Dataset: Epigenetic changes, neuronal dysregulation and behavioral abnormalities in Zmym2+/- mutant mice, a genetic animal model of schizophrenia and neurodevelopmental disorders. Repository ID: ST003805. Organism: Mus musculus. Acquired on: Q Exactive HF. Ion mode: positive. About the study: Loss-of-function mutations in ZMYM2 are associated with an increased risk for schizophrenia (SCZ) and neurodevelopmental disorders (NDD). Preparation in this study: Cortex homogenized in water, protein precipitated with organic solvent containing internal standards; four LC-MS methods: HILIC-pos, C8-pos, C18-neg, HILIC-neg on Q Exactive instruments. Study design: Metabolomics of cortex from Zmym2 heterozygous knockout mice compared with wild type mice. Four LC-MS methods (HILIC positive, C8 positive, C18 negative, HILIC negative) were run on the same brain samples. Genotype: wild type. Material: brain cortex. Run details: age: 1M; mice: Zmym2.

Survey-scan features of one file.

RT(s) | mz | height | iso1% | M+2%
483 | 120.102 | 1.1e6 | - | -
483 | 88.039 | 1.0e6 | - | -
483 | 132.066 | 6.0e5 | 5 | -
483 | 152.022 | 3.1e5 | - | -
483 | 104.071 | 3.1e6 | - | -
483 | 348.070 | 4.6e5 | 12 | -
484 | 104.071 | 3.1e6 | - | -
484 | 133.061 | 2.0e6 | - | -
484 | 86.060 | 9.8e5 | - | -
484 | 209.957 | 4.5e5 | - | -
484 | 194.033 | 3.6e5 | - | -
484 | 130.050 | 7.6e5 | - | -
484 | 132.066 | 5.7e5 | - | -
484 | 90.091 | 3.6e6 | 5 | -
484 | 118.087 | 5.4e5 | - | -
484 | 151.951 | 2.5e5 | - | -
485 | 100.076 | 1.9e6 | - | -
485 | 76.039 | 1.5e6 | 3 | -
485 | 88.039 | 1.0e6 | - | -
485 | 194.033 | 7.3e5 | - | -
485 | 208.973 | 6.6e5 | 5 | 12
485 | 152.022 | 4.7e5 | - | -
485 | 171.017 | 4.0e5 | - | -
485 | 138.055 | 3.6e5 | - | -
485 | 506.265 | 2.7e5 | 27 | 7
485 | 198.185 | 1.5e6 | - | -
485 | 102.128 | 1.0e6 | - | -
485 | 76.039 | 1.5e6 | 3 | -
485 | 132.066 | 3.6e5 | - | -
485 | 247.167 | 1.1e6 | - | -
485 | 84.911 | 4.8e5 | - | -
485 | 158.027 | 3.5e5 | - | -
486 | 102.091 | 4.6e5 | - | -
486 | 138.055 | 4.6e5 | - | -
486 | 87.044 | 7.0e5 | - | -
487 | 147.077 | 2.3e6 | - | -
487 | 130.050 | 3.3e6 | 8 | -
487 | 222.988 | 8.4e5 | - | -
488 | 187.031 | 5.1e5 | - | -
488 | 167.022 | 4.1e5 | - | -
488 | 104.071 | 2.7e6 | - | -
488 | 116.035 | 5.8e5 | - | -
488 | 124.087 | 1.8e6 | - | -
488 | 102.128 | 9.6e5 | - | -
488 | 168.006 | 3.5e5 | - | -
489 | 84.044 | 2.1e6 | - | -
489 | 76.076 | 7.3e5 | - | -
489 | 110.027 | 9.9e5 | - | -
489 | 88.039 | 6.7e5 | - | -
489 | 87.044 | 1.1e6 | - | -
489 | 102.128 | 9.1e5 | - | -
490 | 196.170 | 8.9e5 | - | -
490 | 231.145 | 2.4e5 | - | -
490 | 100.076 | 2.1e6 | 6 | -
490 | 224.986 | 6.1e5 | - | -
490 | 168.006 | 1.9e6 | - | -
490 | 151.048 | 6.6e5 | - | -
490 | 90.055 | 1.5e6 | - | -
490 | 87.044 | 1.2e6 | - | -
490 | 110.027 | 1.0e6 | - | -
490 | 130.086 | 4.4e5 | - | -
491 | 207.014 | 1.5e6 | - | -
491 | 156.077 | 1.5e6 | - | -
491 | 186.030 | 1.1e6 | - | -
491 | 407.013 | 3.4e5 | - | -
492 | 134.045 | 3.0e6 | - | -
492 | 168.006 | 2.3e6 | - | -
492 | 152.032 | 9.3e5 | - | -
492 | 391.039 | 3.0e5 | - | -
492 | 148.073 | 2.6e6 | - | -
492 | 151.048 | 1.0e6 | - | -
492 | 171.077 | 6.3e5 | - | -
492 | 101.071 | 3.6e6 | 6 | -
492 | 74.096 | 3.5e6 | - | -
492 | 102.055 | 5.9e5 | - | -
492 | 131.047 | 4.6e5 | - | -
492 | 232.154 | 3.4e5 | - | -
492 | 129.066 | 3.4e5 | - | -
492 | 245.113 | 3.3e5 | - | -
493 | 198.185 | 1.6e6 | 14 | -
493 | 86.060 | 1.2e6 | 7 | -
493 | 114.066 | 1.0e6 | - | -
493 | 191.040 | 2.9e5 | - | -
493 | 185.029 | 9.4e5 | - | -
494 | 161.092 | 5.6e5 | - | -
494 | 147.074 | 1.4e6 | - | -
494 | 148.060 | 3.0e6 | - | -
494 | 174.896 | 3.0e5 | - | -
494 | 74.096 | 3.3e6 | - | -
494 | 170.092 | 4.5e5 | - | -
495 | 215.093 | 1.3e6 | - | -
495 | 199.048 | 4.6e5 | - | -
495 | 231.124 | 3.0e5 | - | -
496 | 74.097 | 3.4e6 | - | -
496 | 134.045 | 2.9e6 | - | -
496 | 148.061 | 3.1e6 | - | -
496 | 144.982 | 3.5e5 | - | -
496 | 125.071 | 2.8e5 | - | -
496 | 124.087 | 1.8e6 | - | -
497 | 198.185 | 1.4e6 | - | -
497 | 185.039 | 3.5e5 | - | -
497 | 141.001 | 2.5e5 | - | -
497 | 114.067 | 1.0e6 | - | -
497 | 70.065 | 1.4e6 | 8 | -
498 | 198.185 | 1.6e6 | - | -
498 | 76.076 | 1.3e6 | 4 | -
498 | 114.067 | 1.3e6 | - | -
498 | 86.060 | 8.0e5 | - | -
498 | 168.006 | 6.7e5 | - | -
498 | 191.103 | 3.4e5 | - | -
498 | 208.048 | 2.7e5 | - | -
498 | 385.129 | 2.6e5 | - | -
498 | 117.068 | 2.4e5 | - | -
498 | 100.076 | 2.0e6 | - | -
498 | 229.059 | 1.0e6 | 9 | 7
499 | 124.087 | 3.1e6 | - | -
499 | 118.086 | 7.0e5 | - | -
499 | 70.065 | 9.6e5 | - | -
499 | 196.170 | 9.0e5 | - | -
499 | 148.080 | 1.1e6 | - | -
500 | 117.074 | 1.7e6 | - | -
500 | 102.128 | 6.3e5 | - | -
500 | 203.139 | 7.0e5 | 11 | -
500 | 255.085 | 4.6e5 | 9 | 9
501 | 132.102 | 7.6e5 | - | -
501 | 242.150 | 3.6e5 | - | -
501 | 118.086 | 5.7e5 | - | -
502 | 213.064 | 2.7e5 | - | -
502 | 118.087 | 6.5e5 | - | -
503 | 100.076 | 1.9e6 | - | -
503 | 187.108 | 4.8e5 | - | -
504 | 134.045 | 1.9e6 | - | -
504 | 247.157 | 5.0e5 | - | -
504 | 268.052 | 2.9e6 | 10 | -
504 | 247.159 | 1.4e6 | - | -
504 | 247.172 | 1.1e6 | - | -
504 | 132.077 | 8.0e5 | - | -
504 | 102.128 | 6.8e5 | - | -
504 | 100.076 | 2.0e6 | 8 | -
504 | 114.067 | 8.1e5 | - | -
504 | 118.087 | 6.1e5 | - | -
504 | 230.096 | 5.6e5 | - | -
504 | 247.237 | 2.9e5 | - | -
504 | 249.173 | 1.6e6 | - | -
505 | 130.050 | 2.9e6 | - | -
505 | 148.061 | 2.3e6 | - | -
505 | 198.185 | 1.5e6 | - | -
505 | 125.091 | 1.4e6 | 4 | -
505 | 154.059 | 1.1e6 | - | -
505 | 114.066 | 9.6e5 | - | -
505 | 165.114 | 4.4e5 | 10 | -
506 | 206.140 | 8.7e5 | - | -
506 | 133.074 | 1.8e6 | - | -
507 | 100.076 | 2.0e6 | - | -
507 | 125.987 | 2.9e5 | - | -
507 | 134.045 | 1.6e6 | - | -
507 | 101.071 | 3.5e5 | - | -
507 | 186.981 | 3.0e5 | - | -
507 | 125.084 | 2.9e5 | - | -
507 | 137.071 | 3.1e6 | - | -
507 | 285.128 | 2.8e6 | - | -
507 | 432.171 | 1.6e6 | - | -
507 | 152.022 | 1.3e6 | - | -
507 | 136.048 | 1.6e6 | - | -
508 | 563.241 | 4.5e5 | - | -
508 | 547.267 | 3.6e5 | - | -
508 | 694.309 | 3.4e5 | - | -
508 | 171.030 | 3.1e5 | - | -
508 | 264.143 | 1.2e6 | - | -
508 | 132.508 | 3.5e5 | - | -
508 | 91.058 | 2.8e5 | - | -
509 | 87.079 | 4.6e5 | - | -
509 | 301.102 | 1.5e6 | - | -
509 | 416.197 | 1.1e6 | - | -
509 | 525.286 | 3.0e6 | - | -
509 | 394.215 | 4.7e5 | - | -
509 | 72.056 | 4.1e5 | - | -
509 | 131.648 | 3.1e5 | - | -
510 | 526.289 | 4.9e5 | - | -
510 | 134.084 | 6.2e5 | - | -
510 | 286.131 | 3.1e5 | - | -
511 | 103.807 | 4.7e5 | - | -
511 | 159.077 | 2.7e5 | - | -
511 | 103.806 | 3.1e5 | - | -
511 | 207.207 | 2.2e6 | - | -
511 | 104.409 | 4.6e5 | - | -
511 | 104.410 | 3.0e5 | - | -
512 | 234.002 | 2.7e5 | - | -
512 | 114.066 | 3.2e6 | - | -
512 | 563.241 | 2.6e5 | - | -
512 | 176.103 | 6.4e5 | - | -
512 | 231.116 | 5.9e5 | - | -
512 | 270.202 | 4.0e5 | - | -
513 | 90.055 | 3.4e6 | - | -
513 | 218.139 | 9.9e5 | - | -
514 | 547.267 | 2.7e5 | - | -
514 | 247.158 | 2.8e5 | - | -
515 | 74.096 | 2.0e6 | - | -
515 | 123.056 | 3.2e5 | - | -
516 | 147.076 | 3.2e6 | - | -
516 | 175.108 | 8.7e5 | - | -
516 | 133.074 | 2.3e6 | - | -
516 | 247.174 | 2.8e5 | - | -
516 | 247.159 | 2.5e5 | - | -
517 | 74.096 | 2.3e6 | - | -
517 | 198.053 | 5.1e5 | - | -
517 | 104.126 | 2.4e5 | - | -
517 | 276.119 | 8.9e5 | - | -
517 | 86.060 | 4.9e5 | - | -
517 | 217.067 | 3.4e5 | - | -
518 | 130.050 | 1.5e6 | - | -
518 | 100.076 | 2.2e6 | - | -
518 | 148.060 | 1.5e6 | - | -
518 | 196.170 | 9.2e5 | - | -
518 | 254.019 | 3.1e5 | - | -
518 | 288.290 | 6.3e5 | - | -
518 | 238.045 | 2.4e5 | - | -
519 | 74.096 | 2.5e6 | - | -
519 | 130.050 | 1.4e6 | - | -
519 | 118.087 | 8.2e5 | - | -
519 | 184.986 | 2.1e6 | - | -
519 | 186.981 | 6.9e5 | - | -
520 | 101.071 | 3.6e5 | - | -
520 | 173.092 | 3.0e5 | - | -
520 | 100.076 | 2.0e6 | - | -
520 | 148.060 | 1.4e6 | - | -
520 | 186.981 | 8.1e5 | - | -
521 | 130.050 | 1.3e6 | - | -
521 | 118.086 | 8.0e5 | - | -
521 | 100.076 | 2.1e6 | - | -
522 | 184.986 | 2.3e6 | - | -
522 | 105.110 | 1.8e6 | - | -
522 | 104.071 | 1.1e6 | - | -
522 | 140.996 | 4.1e5 | - | -
522 | 74.096 | 2.4e6 | - | -
522 | 198.185 | 1.6e6 | - | -
522 | 145.955 | 2.4e5 | - | -
522 | 100.076 | 2.0e6 | - | -
522 | 186.981 | 9.4e5 | - | -
523 | 184.986 | 2.4e6 | - | -
523 | 134.045 | 8.6e5 | - | -
523 | 118.086 | 8.1e5 | - | -
523 | 130.050 | 1.1e6 | - | -
523 | 143.959 | 6.2e5 | - | -
523 | 139.988 | 4.2e5 | - | -
523 | 243.170 | 2.8e5 | 15 | -
524 | 186.981 | 9.3e5 | 7 | 15
524 | 110.009 | 7.9e5 | - | -
524 | 100.076 | 2.0e6 | - | -
524 | 163.123 | 3.5e5 | 8 | -
525 | 132.074 | 4.2e5 | - | -
525 | 128.020 | 4.0e5 | - | -
525 | 129.066 | 2.8e6 | - | -
525 | 118.087 | 7.5e5 | - | -
525 | 261.144 | 1.1e6 | 15 | -
526 | 114.066 | 1.4e6 | - | -
526 | 134.045 | 7.5e5 | - | -
526 | 185.984 | 6.6e5 | - | -
526 | 130.069 | 3.4e5 | - | -
527 | 245.161 | 1.7e6 | 10 | -
527 | 196.170 | 9.4e5 | - | -
527 | 130.017 | 2.7e5 | - | -
527 | 112.006 | 8.8e5 | - | -
527 | 111.010 | 8.4e5 | - | -
527 | 102.128 | 4.1e5 | - | -
527 | 140.996 | 3.1e5 | - | -
528 | 153.033 | 3.0e6 | - | -
528 | 74.097 | 2.3e6 | - | -
528 | 128.020 | 2.3e6 | - | -
528 | 100.076 | 2.1e6 | - | -
528 | 147.077 | 1.6e6 | - | -
528 | 148.061 | 1.1e6 | - | -
528 | 83.060 | 6.2e5 | - | -
528 | 124.087 | 2.3e6 | - | -
528 | 82.537 | 8.3e5 | - | -
528 | 185.984 | 6.9e5 | - | -
529 | 144.957 | 3.0e5 | - | -
529 | 130.069 | 9.1e5 | 11 | 3
529 | 102.128 | 4.2e5 | - | -
529 | 130.050 | 7.5e5 | - | -
529 | 130.017 | 4.3e5 | - | -
530 | 94.045 | 7.4e5 | - | -
530 | 242.000 | 4.5e5 | - | -
530 | 144.982 | 4.0e5 | - | -
530 | 128.020 | 2.8e6 | - | -
530 | 265.016 | 1.2e6 | 20 | 24
530 | 111.010 | 1.2e6 | 7 | 4
530 | 185.984 | 6.8e5 | - | -
530 | 232.129 | 2.5e5 | 19 | -
530 | 184.986 | 1.4e6 | - | -
530 | 196.170 | 9.2e5 | - | -
530 | 82.537 | 9.0e5 | - | -
530 | 134.045 | 6.2e5 | - | -
530 | 223.989 | 5.0e5 | - | -
531 | 169.046 | 8.0e5 | 14 | -
531 | 192.062 | 5.3e5 | 10 | -
531 | 123.041 | 4.8e5 | 15 | 21
531 | 94.045 | 6.6e5 | 4 | -
532 | 129.020 | 3.5e5 | 9 | -
532 | 196.170 | 9.9e5 | - | -
532 | 102.128 | 4.2e5 | - | -
532 | 144.982 | 4.2e5 | - | -
533 | 133.080 | 1.3e6 | - | -
533 | 147.077 | 1.1e6 | - | -
533 | 105.110 | 1.0e6 | - | -
533 | 85.028 | 6.0e5 | - | -
534 | 124.087 | 1.9e6 | - | -
534 | 205.121 | 5.0e5 | 9 | 19
535 | 74.097 | 2.1e6 | - | -
535 | 170.033 | 1.6e6 | - | -
535 | 128.020 | 1.4e6 | - | -
535 | 185.984 | 6.7e5 | - | -
535 | 118.086 | 9.5e5 | - | -
535 | 204.128 | 8.9e5 | - | -
535 | 129.066 | 8.0e5 | - | -
536 | 262.165 | 3.6e6 | - | -
536 | 148.061 | 9.4e5 | - | -
536 | 147.077 | 1.0e6 | - | -
537 | 198.185 | 1.7e6 | - | -
537 | 110.009 | 3.2e6 | - | -
537 | 100.076 | 2.1e6 | - | -
537 | 170.033 | 2.1e6 | - | -
537 | 133.080 | 1.2e6 | - | -
537 | 148.061 | 9.4e5 | - | -
537 | 263.168 | 4.7e5 | - | -
537 | 102.128 | 3.7e5 | - | -
537 | 74.097 | 2.1e6 | - | -
537 | 184.986 | 1.0e6 | - | -
537 | 125.987 | 6.5e5 | - | -
538 | 110.009 | 2.6e6 | - | -
538 | 128.020 | 8.5e5 | - | -
538 | 205.127 | 9.9e5 | - | -
539 | 118.087 | 1.7e6 | - | -
539 | 196.170 | 9.5e5 | - | -
539 | 118.065 | 2.9e5 | - | -
539 | 74.096 | 2.0e6 | - | -
539 | 125.987 | 1.3e6 | - | -
540 | 148.061 | 9.7e5 | - | -
540 | 153.033 | 8.6e5 | - | -
540 | 134.045 | 5.8e5 | - | -
540 | 87.044 | 3.1e5 | - | -
540 | 198.185 | 1.6e6 | - | -
540 | 114.066 | 8.8e5 | - | -
540 | 152.082 | 2.6e5 | - | -
540 | 533.341 | 2.4e5 | 58 | -
541 | 203.139 | 2.8e5 | - | -
541 | 103.039 | 2.6e5 | - | -
541 | 100.076 | 2.1e6 | - | -
541 | 146.121 | 3.0e5 | - | -
542 | 167.013 | 1.7e6 | - | -
542 | 102.128 | 4.4e5 | - | -
542 | 102.091 | 3.0e5 | - | -
542 | 125.987 | 2.7e6 | - | -
542 | 138.055 | 2.3e6 | - | -
542 | 200.069 | 5.7e5 | - | -
542 | 184.095 | 3.9e5 | - | -
542 | 323.217 | 2.6e5 | - | -
542 | 248.149 | 1.1e6 | - | -
543 | 147.121 | 1.9e6 | - | -
543 | 164.118 | 2.3e6 | - | -
543 | 84.960 | 7.3e5 | - | -
543 | 151.035 | 3.2e6 | - | -
543 | 199.189 | 3.0e5 | - | -
544 | 196.170 | 9.5e5 | - | -
544 | 158.027 | 5.4e5 | - | -
545 | 84.960 | 9.1e5 | - | -
545 | 139.058 | 1.2e6 | 6 | -
545 | 143.082 | 1.0e6 | - | -
545 | 147.076 | 7.3e5 | - | -
545 | 141.066 | 3.9e5 | - | -
545 | 74.096 | 1.9e6 | - | -
545 | 170.033 | 1.0e6 | - | -
545 | 176.011 | 7.0e5 | - | -
545 | 176.128 | 3.4e5 | - | -
545 | 125.071 | 2.8e5 | - | -
546 | 100.076 | 2.3e6 | - | -
546 | 124.087 | 1.8e6 | - | -
546 | 198.185 | 1.6e6 | - | -
546 | 162.108 | 1.2e6 | - | -
546 | 156.042 | 3.7e5 | - | -
546 | 316.321 | 2.5e5 | - | -
546 | 167.013 | 3.3e6 | - | -
546 | 124.087 | 1.7e6 | - | -
546 | 213.123 | 4.2e5 | - | -
547 | 148.060 | 7.5e5 | - | -
547 | 147.077 | 6.2e5 | - | -
547 | 143.082 | 2.8e6 | 8 | -
547 | 102.128 | 3.0e5 | - | -
548 | 167.013 | 3.3e6 | - | -
548 | 74.096 | 1.9e6 | - | -
548 | 170.033 | 7.4e5 | - | -
548 | 156.042 | 7.3e5 | - | -
548 | 144.982 | 4.0e5 | 5 | -
548 | 162.109 | 3.2e5 | - | -
549 | 100.076 | 2.1e6 | - | -
549 | 74.096 | 1.8e6 | - | -
549 | 163.116 | 1.7e6 | - | -
549 | 124.087 | 1.6e6 | - | -
549 | 114.067 | 6.8e5 | - | -
550 | 84.960 | 1.3e6 | - | -
